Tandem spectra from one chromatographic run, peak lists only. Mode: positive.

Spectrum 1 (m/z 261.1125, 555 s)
90.9780:91 96.9205:88 109.0992:83 124.9893:83 158.9804:100 178.1052:88 183.0952:82 203.1551:97 209.1572:63 220.1446:46

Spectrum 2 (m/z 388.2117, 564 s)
80.9441:57 163.0732:62 177.1154:66 184.8932:100 191.0606:62 244.9838:63 323.1909:65 350.2546:72 369.2707:63 371.2444:69

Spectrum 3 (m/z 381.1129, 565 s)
123.0808:61 175.1356:100 213.2272:58 323.1591:57 363.3195:63 366.2330:67 371.7966:87 376.4181:56 379.1606:63 379.1917:63

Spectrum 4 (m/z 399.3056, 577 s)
113.0183:29 175.0355:20 205.0830:20 232.8908:21 233.9811:18 234.0298:19 264.1271:18 330.9850:25 337.1068:38 399.3086:100

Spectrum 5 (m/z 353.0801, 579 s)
101.0579:48 124.0843:47 158.9611:65 218.9251:51 266.0049:48 326.0571:47 334.3086:50 351.1792:69 351.2137:100 353.0754:74

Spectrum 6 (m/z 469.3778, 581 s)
105.0715:21 122.9816:19 132.9825:22 180.9817:19 237.1208:18 285.1611:19 287.1720:21 337.1096:19 338.1096:25 469.3818:100

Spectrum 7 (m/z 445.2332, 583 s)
82.9868:21 90.9771:31 119.0586:17 205.1203:17 337.1145:21 389.1702:30 390.1790:28 411.3074:19 443.3307:75 445.2342:100

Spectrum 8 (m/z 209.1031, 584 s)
110.0834:25 117.0457:28 117.0908:32 127.1116:30 148.0290:39 150.0646:100 167.0987:28 167.1167:25 168.0734:76 193.1563:31

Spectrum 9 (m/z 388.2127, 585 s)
105.0288:77 139.1125:84 199.0114:81 213.0155:76 218.9193:77 222.0747:86 277.1452:80 341.9900:100 371.2299:74 386.2840:74

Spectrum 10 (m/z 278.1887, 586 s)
105.0716:23 108.0836:25 143.0882:21 178.0755:23 180.1475:19 191.0876:38 214.9861:20 217.0957:19 259.1939:21 278.1906:100

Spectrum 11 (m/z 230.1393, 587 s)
135.0896:29 147.9724:30 148.0874:27 172.0310:32 184.8909:64 189.1056:30 189.1247:29 190.9003:33 213.1504:34 230.1375:100

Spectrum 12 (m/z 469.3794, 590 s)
132.9874:58 147.0153:65 162.0474:57 205.1179:66 226.9509:54 241.0988:67 311.1982:56 337.1088:100 467.2668:55 469.3814:92

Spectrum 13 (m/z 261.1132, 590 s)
80.0331:100 99.0418:77 124.0932:86 133.9243:73 145.9183:77 158.9674:96 167.0656:80 192.1235:75 204.1056:94 244.1269:77

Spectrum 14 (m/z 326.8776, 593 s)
82.0352:68 90.9761:100 104.0065:72 122.9287:65 172.0817:88 191.1763:87 207.1237:67 236.2430:80 239.1483:68 267.1567:67

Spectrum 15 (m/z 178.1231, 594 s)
91.0511:38 111.0931:42 116.1313:36 118.9654:28 119.0468:73 135.0559:35 137.1104:47 162.1015:32 163.0913:27 178.1254:100

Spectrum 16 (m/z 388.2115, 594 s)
80.9478:100 145.8940:64 160.1372:83 163.0761:61 187.0378:71 216.9238:71 283.1472:100 318.9423:85 323.1880:82 386.2585:78

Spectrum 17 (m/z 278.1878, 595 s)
91.0559:23 153.0925:25 173.0480:29 190.8989:24 193.1024:24 203.0841:32 218.1077:50 233.1312:25 248.9674:29 278.1913:100

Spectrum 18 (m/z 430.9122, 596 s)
90.9744:18 117.0131:13 158.9644:35 197.0805:12 226.9501:100 228.9583:14 365.1391:19 395.2833:17 429.2678:18 429.3116:23

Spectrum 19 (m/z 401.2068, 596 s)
136.0206:20 242.2843:21 278.1346:20 282.1671:24 283.9664:19 319.2254:23 332.9766:26 360.1887:20 361.3338:19 399.3052:100

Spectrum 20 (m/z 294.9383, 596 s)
158.9626:44 177.1720:13 179.1061:14 194.1253:14 200.1172:17 213.1019:14 221.1152:13 226.9516:100 236.1233:20 267.1332:18

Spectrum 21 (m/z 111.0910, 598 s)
98.0054:31 101.9426:20 109.0199:13 111.0916:100

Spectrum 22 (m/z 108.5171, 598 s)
86.0237:47 88.9371:25 96.0066:45 98.0142:100 98.1001:17 99.8701:9 104.0855:9

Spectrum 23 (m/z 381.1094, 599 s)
250.9344:58 267.0557:32 326.2681:31 333.8664:29 336.1804:30 336.8405:28 339.1758:34 363.3360:32 364.9177:31 381.1093:100

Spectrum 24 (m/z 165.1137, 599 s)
84.9575:85 107.0616:38 117.9570:20 124.0867:100 125.9875:24 143.9554:20 143.9939:20 148.0859:68 162.0064:35 165.1117:67

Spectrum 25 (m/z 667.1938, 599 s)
85.0273:12 310.8956:15 337.1061:21 347.0479:14 352.2219:13 353.0764:100 354.0843:25 468.7961:12 473.7761:12 490.7479:13

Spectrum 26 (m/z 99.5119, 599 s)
79.0164:9 87.0031:100 88.0032:57 88.0225:22 88.9998:12 91.0071:10 96.0080:27 97.0083:77 97.0273:13 98.0091:12

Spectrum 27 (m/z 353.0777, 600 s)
102.0730:13 116.1137:11 279.9040:13 297.9620:13 304.9023:13 322.8872:10 331.2372:11 351.1678:11 351.2036:19 353.0795:100

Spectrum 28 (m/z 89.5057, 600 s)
78.0000:19 79.0180:10 86.0020:6 87.0035:100 88.0056:4

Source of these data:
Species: Homo sapiens
MS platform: maXis
Study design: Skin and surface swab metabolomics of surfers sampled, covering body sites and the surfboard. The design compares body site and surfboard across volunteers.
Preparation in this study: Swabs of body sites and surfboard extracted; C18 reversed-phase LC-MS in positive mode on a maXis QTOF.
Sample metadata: method: C18 reversed phase, positive mode, maXis; material: surfboard surface swab
Study: Surferbiome Ireland
MassIVE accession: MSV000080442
